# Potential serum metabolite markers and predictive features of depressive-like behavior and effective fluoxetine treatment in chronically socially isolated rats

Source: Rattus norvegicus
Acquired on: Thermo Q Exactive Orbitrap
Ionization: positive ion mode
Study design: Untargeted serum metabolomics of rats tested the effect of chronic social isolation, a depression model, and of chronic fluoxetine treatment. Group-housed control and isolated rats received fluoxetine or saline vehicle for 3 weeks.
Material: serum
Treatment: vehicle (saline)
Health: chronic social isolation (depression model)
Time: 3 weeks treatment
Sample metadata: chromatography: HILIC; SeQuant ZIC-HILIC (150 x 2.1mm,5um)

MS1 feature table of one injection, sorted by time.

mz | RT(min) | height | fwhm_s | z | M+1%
144.0566 | 6.59 | 6.2e4 | 33 | - | -
165.0098 | 6.59 | 5.7e4 | 50 | - | -
222.0493 | 6.59 | 5.3e4 | 33 | - | -
158.0961 | 6.59 | 5.1e4 | 73 | - | -
119.0895 | 6.59 | 4.9e4 | 79 | - | -
166.0653 | 6.59 | 4.8e4 | 36 | - | -
474.2890 | 6.59 | 2.9e4 | 33 | - | -
141.0696 | 6.65 | 1.6e6 | 20 | 1 | 15
116.0619 | 6.65 | 8.5e5 | 23 | 1 | 10
241.0760 | 6.65 | 8.4e5 | 16 | - | -
181.0410 | 6.65 | 8.2e5 | 20 | 1 | 10
128.0618 | 6.65 | 7.9e5 | 20 | 1 | 14
179.0254 | 6.65 | 7.7e5 | 20 | 1 | 14
152.0258 | 6.65 | 5.0e5 | 20 | - | -
60.0186 | 6.65 | 4.8e5 | 20 | - | -
168.0804 | 6.65 | 4.4e5 | 23 | - | -
64.0159 | 6.65 | 4.1e5 | 69 | - | -
170.0722 | 6.65 | 4.0e5 | 16 | - | -
182.0960 | 6.65 | 3.5e5 | 20 | - | -
204.0571 | 6.65 | 3.3e5 | 20 | - | -
162.0227 | 6.65 | 3.2e5 | 20 | - | -
149.0149 | 6.65 | 2.3e5 | 23 | - | -
169.0643 | 6.65 | 2.1e5 | 16 | - | -
242.0882 | 6.65 | 2.0e5 | 20 | - | -
60.5178 | 6.65 | 1.7e5 | 20 | - | -
156.0806 | 6.65 | 1.5e5 | 36 | - | -
154.0228 | 6.65 | 1.5e5 | 20 | - | -
270.0882 | 6.65 | 1.4e5 | 13 | - | -
167.0256 | 6.65 | 1.3e5 | 23 | - | -
164.0198 | 6.65 | 1.3e5 | 20 | - | -
194.0728 | 6.65 | 1.2e5 | 20 | - | -
206.0542 | 6.65 | 1.2e5 | 16 | - | -
131.0853 | 6.65 | 1.1e5 | 16 | - | -
167.0619 | 6.65 | 1.1e5 | 23 | - | -
187.0304 | 6.65 | 8.0e4 | 16 | - | -
152.0616 | 6.65 | 7.4e4 | 16 | - | -
127.0537 | 6.65 | 7.0e4 | 16 | - | -
91.9500 | 6.65 | 6.5e4 | 49 | - | -
264.0775 | 6.65 | 6.4e4 | 26 | - | -
190.0412 | 6.65 | 6.2e4 | 20 | - | -
106.0649 | 6.65 | 6.1e4 | 16 | - | -
137.0139 | 6.65 | 5.3e4 | 20 | - | -
213.0668 | 6.65 | 5.0e4 | 26 | - | -
356.3509 | 6.65 | 3.7e4 | 59 | - | -
236.0832 | 6.70 | 1.4e6 | 26 | 1 | 12
463.1651 | 6.70 | 1.2e6 | 13 | 1 | 24
102.0660 | 6.70 | 9.6e5 | 76 | - | -
224.0945 | 6.70 | 9.4e5 | 13 | - | -
240.0654 | 6.70 | 9.2e5 | 33 | - | -
166.0529 | 6.70 | 8.7e5 | 13 | - | -
117.0696 | 6.70 | 8.6e5 | 23 | 1 | 11
342.3356 | 6.70 | 5.0e5 | 23 | 1 | 21
188.1277 | 6.70 | 4.7e5 | 16 | - | -
200.1641 | 6.70 | 4.5e5 | 26 | - | -
213.1228 | 6.70 | 4.3e5 | 20 | - | -
242.0621 | 6.70 | 3.4e5 | 23 | - | -
243.0727 | 6.70 | 2.9e5 | 23 | - | -
246.0672 | 6.70 | 2.9e5 | 23 | - | -
456.3305 | 6.70 | 2.8e5 | 10 | - | -
423.1340 | 6.70 | 2.6e5 | 13 | - | -
370.3668 | 6.70 | 2.3e5 | 30 | - | -
366.3356 | 6.70 | 2.2e5 | 23 | - | -
240.1053 | 6.70 | 1.9e5 | 23 | - | -
390.3357 | 6.70 | 1.6e5 | 26 | 1 | 20
140.0259 | 6.70 | 1.3e5 | 23 | - | -
368.3513 | 6.70 | 1.2e5 | 26 | - | -
213.9824 | 6.70 | 1.1e5 | 49 | - | -
489.7958 | 6.70 | 1.0e5 | 36 | - | -
126.0217 | 6.70 | 9.4e4 | 13 | - | -
141.0276 | 6.70 | 8.6e4 | 23 | - | -
371.0000 | 6.70 | 8.4e4 | 16 | - | -
83.0480 | 6.70 | 8.1e4 | 39 | - | -
340.0022 | 6.70 | 7.6e4 | 16 | - | -
248.0642 | 6.70 | 7.4e4 | 30 | - | -
60.2694 | 6.70 | 7.2e4 | 13 | - | -
321.1255 | 6.70 | 6.9e4 | 39 | - | -
489.8149 | 6.70 | 6.4e4 | 30 | - | -
172.9560 | 6.70 | 6.4e4 | 56 | - | -
169.0593 | 6.70 | 5.3e4 | 33 | - | -
326.3774 | 6.70 | 5.2e4 | 56 | - | -
129.0695 | 6.70 | 5.1e4 | 33 | - | -
484.0646 | 6.70 | 4.8e4 | 16 | - | -
189.0802 | 6.70 | 4.8e4 | 43 | - | -
159.0798 | 6.70 | 3.9e4 | 33 | - | -
136.0755 | 6.70 | 3.8e4 | 76 | - | -
137.9871 | 6.70 | 3.1e4 | 43 | - | -
84.0572 | 6.75 | 1.2e6 | 36 | - | -
457.1835 | 6.75 | 1.2e6 | 13 | - | -
184.0634 | 6.75 | 8.7e5 | 16 | - | -
216.1589 | 6.75 | 7.1e5 | 13 | - | -
218.1130 | 6.75 | 6.7e5 | 13 | - | -
74.0963 | 6.75 | 5.5e5 | 13 | 1 | 8
201.0866 | 6.75 | 4.3e5 | 13 | - | -
159.0761 | 6.75 | 3.9e5 | 13 | - | -
459.1800 | 6.75 | 3.6e5 | 13 | - | -
158.1172 | 6.75 | 3.4e5 | 13 | - | -
170.1172 | 6.75 | 1.6e5 | 26 | - | -
83.0511 | 6.75 | 1.4e5 | 70 | - | -
83.0399 | 6.75 | 1.3e5 | 20 | - | -
83.0807 | 6.75 | 1.1e5 | 33 | - | -
105.1101 | 6.75 | 1.0e5 | 53 | - | -
88.1118 | 6.75 | 8.2e4 | 43 | - | -
111.0438 | 6.75 | 7.6e4 | 30 | - | -
80.0494 | 6.75 | 7.4e4 | 143 | - | -
827.5852 | 6.75 | 6.8e4 | 13 | - | -
239.1485 | 6.75 | 4.8e4 | 76 | - | -
286.2004 | 6.81 | 3.3e5 | 13 | - | -
368.4237 | 6.81 | 9.6e4 | 20 | - | -
181.1332 | 6.81 | 5.7e4 | 26 | - | -
122.0598 | 6.81 | 3.3e4 | 43 | - | -
302.3045 | 6.86 | 1.1e6 | 10 | - | -
748.5258 | 6.86 | 8.2e5 | 10 | 1 | 44
776.5568 | 6.86 | 8.1e5 | 13 | 1 | 40
780.5877 | 6.86 | 6.8e5 | 17 | 1 | 60
778.5721 | 6.86 | 4.7e5 | 13 | 1 | 44
806.6032 | 6.86 | 2.4e5 | 10 | 1 | 41
808.6189 | 6.86 | 2.3e5 | 13 | 1 | 44
274.2006 | 6.86 | 2.0e5 | 17 | - | -
330.2266 | 6.86 | 6.5e4 | 40 | - | -
724.5257 | 6.92 | 1.1e6 | 13 | - | -
300.1985 | 6.92 | 3.9e5 | 13 | - | -
156.1016 | 6.92 | 3.7e4 | 27 | - | -
533.3243 | 6.98 | 1.6e6 | 14 | 1 | 27
768.5516 | 6.98 | 1.5e6 | 14 | 1 | 46
627.5333 | 6.98 | 1.4e6 | 17 | 1 | 38
876.5573 | 6.98 | 1.2e6 | 17 | 1 | 49
887.5614 | 6.98 | 6.0e5 | 17 | 1 | 50
599.5022 | 6.98 | 5.2e5 | 17 | 1 | 48
298.1138 | 6.98 | 3.7e5 | 14 | - | -
766.5359 | 6.98 | 3.1e5 | 20 | 1 | 45
242.0700 | 6.98 | 2.7e5 | 17 | - | -
516.2976 | 6.98 | 2.5e5 | 10 | - | -
625.5176 | 6.98 | 1.7e5 | 30 | 1 | 56
890.5724 | 6.98 | 1.0e5 | 14 | 1 | 55
272.1850 | 6.98 | 1.0e5 | 17 | - | -
792.5517 | 6.98 | 8.8e4 | 27 | - | -
82.0526 | 6.98 | 5.0e4 | 163 | - | -
740.5205 | 7.03 | 9.3e5 | 10 | 1 | 46
179.0618 | 7.03 | 6.6e5 | 14 | - | -
225.0673 | 7.03 | 4.8e5 | 14 | - | -
726.5395 | 7.03 | 4.1e5 | 14 | 1 | 54
782.6022 | 7.03 | 3.2e5 | 14 | 1 | 37
859.5300 | 7.03 | 2.7e5 | 17 | 1 | 49
601.5177 | 7.03 | 2.0e5 | 17 | 1 | 38
181.0589 | 7.03 | 2.0e5 | 14 | - | -
163.0306 | 7.03 | 1.9e5 | 10 | - | -
728.5563 | 7.03 | 1.8e5 | 13 | - | -
810.6337 | 7.03 | 1.8e5 | 13 | 1 | 28
83.0804 | 7.03 | 1.1e5 | 37 | - | -
218.0365 | 7.03 | 9.4e4 | 33 | - | -
189.0462 | 7.03 | 7.8e4 | 27 | - | -
754.5355 | 7.03 | 5.1e4 | 13 | - | -
303.2312 | 7.03 | 3.4e4 | 17 | - | -
744.5521 | 7.09 | 1.5e6 | 13 | 1 | 45
880.5882 | 7.09 | 5.6e5 | 20 | 1 | 53
885.5460 | 7.09 | 5.1e5 | 20 | 1 | 47
742.5352 | 7.09 | 3.7e5 | 13 | 1 | 46
575.5022 | 7.09 | 3.5e5 | 20 | 1 | 39
603.5335 | 7.09 | 3.0e5 | 20 | - | -
835.5307 | 7.09 | 1.9e5 | 13 | 1 | 52
716.5208 | 7.15 | 1.3e6 | 13 | 1 | 41
852.5576 | 7.15 | 7.5e5 | 13 | 1 | 45
275.1748 | 7.15 | 5.4e5 | 10 | - | -
340.1018 | 7.15 | 4.7e5 | 20 | 1 | 16
764.5202 | 7.15 | 3.0e5 | 20 | 1 | 53
442.3520 | 7.15 | 2.2e5 | 13 | - | -
134.0809 | 7.15 | 2.1e5 | 13 | - | -
857.5146 | 7.15 | 1.9e5 | 13 | 1 | 62
730.5721 | 7.15 | 1.6e5 | 13 | - | -
796.5818 | 7.15 | 1.4e5 | 20 | 1 | 66
863.5619 | 7.15 | 1.1e5 | 20 | 1 | 56
758.6027 | 7.15 | 6.8e4 | 13 | - | -
373.3054 | 7.15 | 6.6e4 | 17 | - | -
597.4864 | 7.15 | 4.9e4 | 13 | - | -
738.5051 | 7.15 | 4.3e4 | 17 | - | -
164.0703 | 7.15 | 4.3e4 | 17 | - | -
262.2006 | 7.20 | 1.5e6 | 10 | - | -
192.1592 | 7.20 | 9.0e5 | 13 | 1 | 9
160.1330 | 7.20 | 4.7e5 | 13 | - | -
444.3676 | 7.20 | 4.1e5 | 13 | - | -
294.1691 | 7.20 | 3.0e5 | 13 | - | -
258.1693 | 7.20 | 2.1e5 | 13 | - | -
87.0914 | 7.20 | 1.3e5 | 13 | - | -
440.3359 | 7.20 | 1.2e5 | 13 | - | -
248.1235 | 7.20 | 1.2e5 | 17 | - | -
231.0971 | 7.20 | 1.1e5 | 17 | - | -
100.1118 | 7.20 | 8.2e4 | 44 | - | -
568.2013 | 7.20 | 8.0e4 | 13 | - | -
110.5214 | 7.20 | 7.2e4 | 53 | - | -
861.5444 | 7.20 | 6.8e4 | 23 | - | -
61.0479 | 7.20 | 6.3e4 | 126 | - | -
795.5700 | 7.20 | 5.7e4 | 27 | - | -
784.5438 | 7.20 | 5.1e4 | 30 | - | -
782.5286 | 7.20 | 4.0e4 | 13 | - | -
84.0806 | 7.26 | 1.2e6 | 60 | - | -
416.3360 | 7.26 | 3.1e5 | 13 | - | -
83.0691 | 7.26 | 2.8e5 | 17 | - | -
202.1434 | 7.26 | 2.7e5 | 13 | - | -
386.2891 | 7.26 | 2.2e5 | 13 | - | -
83.0522 | 7.26 | 2.2e5 | 17 | - | -
